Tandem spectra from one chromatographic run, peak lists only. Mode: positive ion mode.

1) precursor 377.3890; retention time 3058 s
productMz <- c(376.2599, 376.3423, 376.3908, 377.2626, 377.3887, 377.4650)
int <- c(201, 9, 8, 129, 999, 6)

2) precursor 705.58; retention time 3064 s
productMz <- c(124.9996, 184.0732, 185.0768, 186.0775)
int <- c(17, 999, 284, 105)

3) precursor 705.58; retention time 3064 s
productMz <- c(184.0723, 185.0719, 186.0977, 687.6743)
int <- c(999, 244, 92, 147)

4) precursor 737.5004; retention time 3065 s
productMz <- c(184.1112, 255.2596, 379.4590, 421.9095, 455.4379, 472.5262, 483.4092, 551.6224, 552.5771, 607.6213, 623.4471, 639.5386, 650.6599, 661.5497, 663.6883, 677.5547, 678.9731, 679.5838, 681.4888, 691.5903, 692.4991, 701.9167, 704.6885, 705.7225, 718.7652, 719.6666, 720.6557, 727.9274)
int <- c(117, 21, 19, 17, 24, 19, 39, 22, 314, 18, 34, 38, 41, 75, 20, 39, 96, 999, 77, 45, 24, 22, 18, 17, 42, 127, 42, 28)

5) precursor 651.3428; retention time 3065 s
productMz <- c(137.0944, 139.1149, 165.1759, 181.1404, 195.1786, 207.2486, 227.1877, 277.2014, 281.2494, 295.2518, 312.2551, 321.9804, 341.3348, 371.0186, 444.2714, 538.2926, 539.3381, 593.5054, 594.3874, 595.3347, 596.0396, 616.4861, 632.6506, 633.6877, 634.3064)
int <- c(13, 11, 13, 20, 10, 12, 10, 90, 22, 978, 14, 491, 14, 23, 19, 12, 34, 23, 189, 510, 10, 13, 60, 276, 999)

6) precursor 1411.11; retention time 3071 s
productMz <- c(685.6173, 686.6154, 703.6123, 704.6313, 705.7246, 706.6002, 707.5638, 708.5686, 717.6304, 718.5985, 720.6065, 721.6205, 722.6313, 809.6581, 810.7969, 831.6305, 887.7987, 889.6169, 890.6545, 891.6438, 1351.0073)
int <- c(15, 24, 476, 591, 206, 610, 692, 180, 22, 39, 71, 73, 25, 11, 18, 12, 31, 695, 999, 301, 17)

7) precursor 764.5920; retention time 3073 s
productMz <- c(184.0723, 364.3454, 401.3560, 526.3411, 577.6309, 578.6234, 579.5847, 580.3845, 623.5652, 624.3165, 705.8647, 706.6393, 707.5715, 729.6862, 745.8428, 746.6923, 747.8180)
int <- c(241, 10, 14, 26, 60, 89, 999, 16, 435, 11, 33, 712, 11, 20, 15, 85, 24)

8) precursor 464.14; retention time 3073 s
productMz <- c(149.0450, 170.1754, 266.1326, 321.1758, 326.9857, 341.0175, 342.0159, 343.0153, 359.0263, 360.0353, 361.0252, 431.0868, 450.6573)
int <- c(270, 56, 51, 48, 62, 144, 128, 999, 155, 75, 762, 351, 51)

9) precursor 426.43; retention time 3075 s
productMz <- c(97.1006, 104.0704, 116.0703, 133.8700, 213.2392, 272.2942, 313.3280, 336.3608, 338.3764, 356.3807, 378.4114, 380.3519, 384.4167, 396.4199, 398.4288, 408.4196, 426.4288)
int <- c(12, 18, 52, 11, 12, 29, 17, 17, 15, 30, 22, 15, 36, 165, 17, 999, 595)

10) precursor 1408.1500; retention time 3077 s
productMz <- c(367.2156, 685.6108, 686.6373, 703.6476, 704.6362, 705.6219, 717.6344, 718.6390, 719.6886, 807.7670, 885.4878, 886.7058, 887.7081, 888.6913)
int <- c(17, 27, 38, 889, 999, 242, 34, 38, 13, 17, 13, 521, 789, 229)

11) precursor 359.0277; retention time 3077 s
productMz <- c(91.0530, 121.1012, 149.1314, 176.7830, 191.1789, 203.8827, 264.7590, 333.6512)
int <- c(430, 999, 605, 454, 917, 523, 543, 447)

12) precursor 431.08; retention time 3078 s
productMz <- c(147.0655, 149.0449, 150.0439, 151.0415, 167.0556, 169.0522, 201.1276, 202.1305, 225.0440, 227.0393, 326.9836, 341.0179, 342.0181, 343.0154, 344.9972, 359.0284, 360.0289, 361.0262)
int <- c(66, 240, 28, 78, 31, 11, 34, 38, 35, 19, 24, 192, 245, 999, 16, 168, 212, 855)

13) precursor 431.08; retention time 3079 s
productMz <- c(201.1843, 202.1246, 341.0845, 342.0922, 343.0750, 359.0120, 360.1143, 361.0244, 413.4306)
int <- c(12, 17, 150, 155, 999, 28, 37, 149, 21)

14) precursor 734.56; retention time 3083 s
productMz <- c(184.0375, 185.0636, 186.0514, 549.5746, 593.5835, 699.6649, 716.4946, 717.6643, 726.2067)
int <- c(999, 239, 103, 16, 13, 12, 43, 19, 11)

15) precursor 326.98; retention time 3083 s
productMz <- c(233.0361, 310.9633, 326.9843)
int <- c(7, 7, 999)

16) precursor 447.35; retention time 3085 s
productMz <- c(85.0852, 99.1102, 141.1407, 149.0599, 167.1438, 287.0612, 289.0648, 289.6896, 307.1828, 343.1184, 431.0796, 432.0294)
int <- c(143, 111, 475, 37, 12, 11, 526, 16, 175, 35, 999, 12)

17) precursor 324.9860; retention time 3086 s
productMz <- c(98.0833, 109.1308, 111.1476, 135.0708, 137.0239, 151.1872, 177.0652, 181.1144, 183.2319, 199.2505, 205.1278, 206.9276, 211.2135, 215.1912, 227.2085, 239.1700, 254.2990, 267.2738, 268.2538, 269.2202, 280.2893, 281.0125, 283.2957, 289.3096, 289.9397, 306.3150, 307.3481, 308.3392)
int <- c(75, 170, 47, 87, 31, 98, 61, 60, 48, 46, 42, 33, 35, 35, 69, 28, 104, 61, 33, 219, 242, 33, 103, 149, 29, 167, 999, 64)

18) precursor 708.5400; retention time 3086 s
productMz <- c(124.9998, 184.0733, 185.0768, 186.0775)
int <- c(38, 999, 251, 100)

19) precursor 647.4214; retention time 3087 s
productMz <- c(479.2344, 535.2969, 591.3599, 647.4221)
int <- c(104, 683, 999, 717)

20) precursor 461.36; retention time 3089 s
productMz <- c(83.0909, 99.1082, 120.9866, 141.0321, 148.9941, 150.1414, 152.0302, 155.1805, 165.1798, 177.1515, 195.0708, 212.0565, 289.1490, 290.0869, 303.1089, 307.1817, 317.3549, 321.2985, 339.3883, 357.3466, 361.6579, 363.3990, 377.3204, 391.3031, 403.4407, 429.1429, 443.4205, 445.0218)
int <- c(94, 346, 23, 598, 275, 17, 19, 591, 20, 127, 534, 18, 999, 18, 840, 339, 17, 235, 36, 21, 30, 85, 30, 18, 27, 25, 250, 884)

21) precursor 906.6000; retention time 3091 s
productMz <- c(255.2709, 297.2723, 309.2614, 310.2937, 607.6475, 627.7028, 733.2170, 746.9607, 748.4493, 764.8130, 765.7091, 776.9357, 806.7288, 818.8622, 832.8613, 842.7121, 846.7387, 848.7518, 849.8660, 867.0513, 871.8751, 874.8627, 885.8571, 888.1649, 888.9248, 889.8286, 890.5090, 898.0468)
int <- c(227, 164, 242, 191, 160, 291, 219, 193, 164, 156, 186, 181, 145, 217, 183, 135, 158, 657, 199, 163, 204, 400, 151, 396, 999, 514, 151, 330)

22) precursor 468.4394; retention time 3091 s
productMz <- c(102.0910, 123.1167, 128.1068, 184.1697, 311.2941, 328.3207, 368.3520, 394.3671, 412.3781, 468.4410)
int <- c(67, 44, 13, 13, 396, 143, 999, 14, 18, 271)

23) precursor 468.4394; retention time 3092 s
productMz <- c(311.2871, 328.3234, 329.3189, 368.3701, 369.3847, 412.3602, 450.4377, 451.3644, 468.4447)
int <- c(138, 192, 10, 999, 12, 65, 40, 17, 196)

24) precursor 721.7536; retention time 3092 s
productMz <- c(109.0288, 121.1017, 184.0733, 185.0773, 186.0772, 189.0919, 190.1626, 198.0884, 219.1746, 245.1530, 336.3324, 340.0063, 340.3199, 341.0026, 354.3756, 368.3879, 386.2848, 417.8326, 459.2369, 467.3525, 471.2637, 527.3203, 607.3907, 623.5024, 652.2057, 663.4487, 665.4360, 673.8775)
int <- c(49, 36, 999, 136, 67, 67, 30, 145, 126, 172, 38, 65, 236, 38, 76, 290, 34, 33, 35, 32, 39, 45, 60, 174, 37, 40, 58, 30)

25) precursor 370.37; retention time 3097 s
productMz <- c(300.3417, 314.2530, 339.3509)
int <- c(25, 51, 999)

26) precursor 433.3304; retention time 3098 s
productMz <- c(99.1039, 109.0868, 125.1128, 127.1044, 137.1036, 141.0934, 149.0287, 163.1371, 167.1617, 177.1972, 179.2074, 195.1632, 223.0235, 247.2229, 265.2849, 275.0805, 289.0768, 293.1563, 307.1445, 345.1918, 349.4218, 363.3975, 375.3976, 377.2143, 397.4249, 414.3491, 415.4619, 416.3213)
int <- c(192, 45, 60, 659, 64, 801, 328, 60, 38, 44, 46, 81, 36, 45, 39, 982, 999, 339, 361, 84, 65, 59, 126, 241, 54, 140, 967, 86)

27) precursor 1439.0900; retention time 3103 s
productMz <- c(706.6132, 707.5850, 720.6175, 721.6179, 732.6327, 733.5830, 746.6329, 747.6163, 791.6306, 817.6631, 889.6497, 890.6652, 915.6854, 916.7305, 1379.0553, 1380.0645)
int <- c(936, 312, 125, 49, 999, 374, 130, 50, 10, 14, 47, 20, 57, 21, 33, 38)

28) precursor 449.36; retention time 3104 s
productMz <- c(99.0999, 100.1091, 109.1035, 123.1471, 125.1657, 137.0906, 141.1218, 142.1234, 143.1492, 149.0426, 151.1734, 155.1350, 179.1263, 189.1923, 193.1436, 289.1661, 290.1846, 291.1933, 307.1484, 308.1449, 309.2091, 373.4512, 391.3268, 393.3013, 407.4761, 413.4518, 431.4429, 433.2576)
int <- c(120, 48, 61, 73, 39, 52, 411, 243, 73, 57, 45, 38, 53, 49, 37, 157, 388, 414, 43, 130, 198, 75, 185, 43, 48, 228, 999, 88)

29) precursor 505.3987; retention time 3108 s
productMz <- c(123.1338, 151.1768, 191.2029, 219.1413, 235.1033, 251.2044, 303.2464, 333.4049, 351.4035, 365.4221, 379.3917, 393.4271, 403.3914, 445.4331, 446.3614, 447.5186, 449.2990, 450.3380, 460.4409, 461.3603, 463.6933, 469.4922, 473.3965, 475.4611, 476.5157, 486.5940, 487.5114, 488.4524)
int <- c(44, 52, 30, 24, 41, 24, 28, 34, 24, 29, 40, 26, 34, 36, 22, 67, 188, 45, 43, 22, 36, 76, 31, 472, 47, 90, 999, 192)

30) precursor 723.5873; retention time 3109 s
productMz <- c(184.1389, 202.1660, 283.2664, 302.2080, 340.3419, 341.3491, 366.2986, 368.3976, 369.4480, 422.3771, 424.3419, 467.3837, 468.3662, 540.4518, 541.5677, 583.5173, 623.5377, 624.5266, 639.5502, 662.6089, 663.6549, 665.6824, 667.5078, 678.6134, 705.7474, 706.6085)
int <- c(119, 20, 108, 228, 999, 41, 59, 20, 38, 58, 18, 232, 13, 163, 12, 83, 514, 37, 10, 51, 17, 16, 24, 18, 50, 51)

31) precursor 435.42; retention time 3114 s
productMz <- c(95.0852, 97.1009, 109.1010, 111.1166, 113.0595, 123.1167, 125.1324, 137.1325, 141.0910, 151.1481, 155.1067, 165.1273, 165.1637, 179.1431, 179.1794, 183.1378, 197.1534, 207.1743, 221.1901, 225.1848, 249.2213, 263.2368, 267.2322, 291.2679, 333.3153, 399.3975, 417.4088, 435.4164)
int <- c(252, 214, 415, 242, 133, 438, 103, 448, 163, 241, 127, 132, 200, 103, 160, 424, 109, 128, 104, 128, 96, 92, 103, 93, 87, 90, 430, 999)

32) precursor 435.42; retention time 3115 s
productMz <- c(109.0771, 123.1114, 137.1212, 151.1526, 179.1994, 183.1399, 193.1903, 207.1724, 225.1626, 239.1976, 253.1758, 263.2584, 267.2253, 277.3014, 281.2037, 291.2543, 295.2773, 305.3012, 309.3330, 323.3216, 333.3455, 337.3236, 351.2992, 365.3699, 379.3668, 389.4746, 399.4113, 417.4062)
int <- c(52, 62, 65, 49, 48, 49, 53, 56, 46, 65, 59, 40, 76, 42, 98, 60, 116, 45, 126, 98, 49, 102, 156, 71, 94, 65, 111, 999)

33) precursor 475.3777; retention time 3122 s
productMz <- c(83.1112, 85.1218, 99.1260, 113.1096, 123.1273, 141.1063, 149.1399, 155.1169, 236.2813, 237.2083, 289.1853, 303.0970, 307.2589, 317.1540, 321.2006, 335.3108, 348.3236, 349.3890, 352.4236, 363.2570, 377.3532, 417.3925, 418.3437, 419.2542, 429.4261, 456.4081, 457.4413, 458.4423)
int <- c(47, 128, 194, 112, 47, 272, 81, 163, 60, 47, 304, 225, 208, 249, 149, 149, 92, 81, 39, 158, 52, 104, 53, 999, 40, 138, 742, 64)

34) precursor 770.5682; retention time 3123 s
productMz <- c(184.0692, 269.2590, 283.2777, 326.4060, 530.5693, 587.5821, 629.7137, 646.7161, 658.6058, 711.5244, 712.6126, 727.6859, 751.7194, 752.7298, 753.7590)
int <- c(999, 10, 128, 22, 12, 12, 51, 29, 143, 330, 14, 10, 15, 64, 26)

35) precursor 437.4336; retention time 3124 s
productMz <- c(95.0852, 97.0644, 97.1009, 107.0853, 109.1010, 111.0802, 111.1167, 115.0751, 121.1011, 123.1167, 125.0960, 125.1322, 127.1116, 135.1168, 137.1325, 139.1117, 149.1325, 151.1481, 163.1481, 165.1634, 167.1429, 191.1796, 339.0771, 381.1245, 381.2884, 408.4213, 409.4234, 419.4233)
int <- c(391, 64, 357, 205, 999, 58, 291, 66, 282, 515, 282, 126, 70, 111, 252, 78, 412, 275, 102, 78, 68, 116, 99, 200, 91, 113, 89, 57)

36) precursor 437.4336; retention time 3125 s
productMz <- c(97.1189, 109.1059, 121.0563, 123.0866, 125.0835, 135.1635, 137.1271, 149.1474, 153.1596, 163.1413, 165.1745, 167.1184, 177.1749, 191.1995, 193.2373, 205.2310, 233.2613, 335.3276, 353.3582, 361.4115, 379.4068, 381.3037, 391.3922, 392.4077, 401.4356, 419.4184, 420.5091, 437.4330)
int <- c(58, 81, 25, 86, 73, 27, 58, 134, 33, 33, 43, 48, 54, 159, 36, 34, 73, 23, 29, 43, 51, 103, 26, 25, 372, 999, 38, 123)

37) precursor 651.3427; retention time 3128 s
productMz <- c(165.2128, 181.1570, 195.2478, 295.3161, 321.9875, 371.1848, 577.5322, 591.5177, 595.5000, 615.6202, 631.5297, 632.6531, 634.2481, 634.9054)
int <- c(12, 16, 10, 648, 352, 25, 13, 26, 102, 11, 13, 53, 999, 12)

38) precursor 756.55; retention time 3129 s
productMz <- c(184.0407, 460.4024, 571.4460, 572.4960, 573.4667, 597.6500, 695.5613, 696.5138, 697.4975, 737.7480, 738.6408)
int <- c(999, 12, 17, 45, 36, 10, 30, 342, 275, 11, 29)

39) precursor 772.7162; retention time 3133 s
productMz <- c(124.9996, 184.0732, 185.0768, 186.0776, 198.0888, 283.2630, 284.2658, 326.3777, 368.3511, 369.3554, 659.5245, 660.5261)
int <- c(31, 999, 214, 85, 17, 17, 12, 181, 31, 28, 14, 14)

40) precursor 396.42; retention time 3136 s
productMz <- c(109.1391, 111.0568, 336.4083, 340.4059, 350.3780, 352.4262, 354.3791, 360.3525, 366.4028, 368.4276, 378.3737, 379.4321)
int <- c(51, 66, 58, 77, 82, 104, 125, 147, 91, 999, 812, 171)

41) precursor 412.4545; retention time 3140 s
productMz <- c(212.2385, 240.2813, 300.3564, 301.2089, 340.3649, 352.3849, 366.3992, 368.4374, 370.3872, 384.3471, 394.4560, 395.4275)
int <- c(324, 373, 292, 65, 61, 52, 95, 122, 123, 174, 999, 416)

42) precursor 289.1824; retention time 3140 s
productMz <- c(92.0584, 106.0860, 121.1008, 135.1161, 146.8483, 149.1322, 151.1773, 163.1470, 174.9156, 177.1639, 191.1811, 228.2040, 233.0361, 271.0871, 289.1805)
int <- c(207, 749, 302, 370, 214, 367, 212, 315, 365, 486, 239, 376, 750, 539, 999)

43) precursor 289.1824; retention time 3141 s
productMz <- c(88.9984, 96.1023, 107.1102, 114.0572, 121.1282, 123.1295, 133.0915, 135.1597, 149.1165, 150.1952, 159.0241, 175.1847, 177.2290, 189.1938, 191.2457, 205.2082, 207.1681, 215.1189, 219.2176, 228.2890, 229.1676, 233.2278, 243.2556, 245.0215, 247.2235, 257.2828, 271.2644, 273.0865)
int <- c(124, 61, 424, 80, 94, 194, 122, 147, 184, 86, 66, 112, 250, 233, 265, 519, 140, 96, 134, 126, 111, 321, 160, 145, 133, 68, 999, 50)

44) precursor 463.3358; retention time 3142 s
productMz <- c(239.0818, 240.0853, 251.0817, 252.0851, 350.1991, 351.2052, 352.2097, 364.2103, 445.3216, 446.3254, 463.3319)
int <- c(118, 18, 296, 60, 694, 958, 238, 11, 33, 15, 999)

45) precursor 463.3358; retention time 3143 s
productMz <- c(239.1126, 350.2159, 351.2175, 352.2097, 445.3498, 446.4007)
int <- c(25, 447, 999, 432, 98, 107)

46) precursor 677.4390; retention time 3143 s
productMz <- c(147.0804, 184.0734, 203.1431, 303.0780, 307.1100, 359.1404, 363.1727, 379.1092, 383.1396, 397.1191, 397.1921, 415.2029, 435.1714, 439.2027, 451.2037, 453.1822, 453.2530, 471.2654, 491.2342, 495.2652, 507.2660, 509.2441, 547.2964, 551.3289, 565.3071, 603.3590, 621.3696, 659.4213)
int <- c(100, 29, 72, 96, 18, 321, 20, 37, 13, 60, 48, 704, 252, 71, 26, 258, 24, 78, 796, 275, 42, 540, 999, 52, 750, 523, 242, 248)

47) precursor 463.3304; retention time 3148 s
productMz <- c(109.0909, 123.1408, 141.1582, 179.2131, 207.1902, 239.2213, 251.1310, 281.3412, 291.2201, 304.2225, 305.3533, 308.3818, 333.0700, 335.3404, 350.2235, 351.2552, 352.2747, 363.2907, 364.3277, 377.4526, 405.4260, 417.2566, 427.4608, 432.5054, 445.4914, 446.2921, 447.5194, 448.4906)
int <- c(28, 32, 19, 18, 16, 53, 29, 16, 25, 19, 20, 23, 16, 16, 555, 999, 131, 41, 16, 31, 24, 20, 29, 15, 417, 83, 116, 49)

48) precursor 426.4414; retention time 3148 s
productMz <- c(109.1010, 111.1168, 115.8870, 123.1175, 137.1236, 137.1306, 171.1823, 186.8409, 187.8264, 270.3148, 272.2970, 300.3275, 310.3057, 339.4056, 352.3555, 366.3949, 370.4044, 380.4273, 396.4219, 408.4193)
int <- c(18, 29, 14, 17, 14, 11, 14, 16, 16, 35, 22, 61, 17, 16, 27, 27, 404, 23, 76, 999)

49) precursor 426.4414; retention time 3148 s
productMz <- c(259.2242, 300.3424, 310.3484, 370.4026, 371.2549, 384.4102, 396.4825, 408.4362, 409.4175)
int <- c(11, 16, 17, 291, 15, 10, 30, 999, 101)

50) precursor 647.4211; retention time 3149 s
productMz <- c(469.2861, 479.2344, 535.2968, 591.3596, 647.4218)
int <- c(14, 64, 543, 999, 893)

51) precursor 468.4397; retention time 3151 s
productMz <- c(123.1167, 184.1695, 311.2945, 328.3210, 368.3524, 394.3679, 412.3781, 468.4411)
int <- c(19, 10, 110, 140, 630, 7, 27, 999)

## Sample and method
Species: Homo sapiens
Instrument: LTQ Orbitrap Velos
Study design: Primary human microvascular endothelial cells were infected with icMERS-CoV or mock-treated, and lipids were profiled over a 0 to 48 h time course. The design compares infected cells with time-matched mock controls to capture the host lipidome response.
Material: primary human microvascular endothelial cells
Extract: MPLEx chloroform phase (lipids)
Time: 48 h
Method: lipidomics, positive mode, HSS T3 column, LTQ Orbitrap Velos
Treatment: icMERS-CoV infection
Title: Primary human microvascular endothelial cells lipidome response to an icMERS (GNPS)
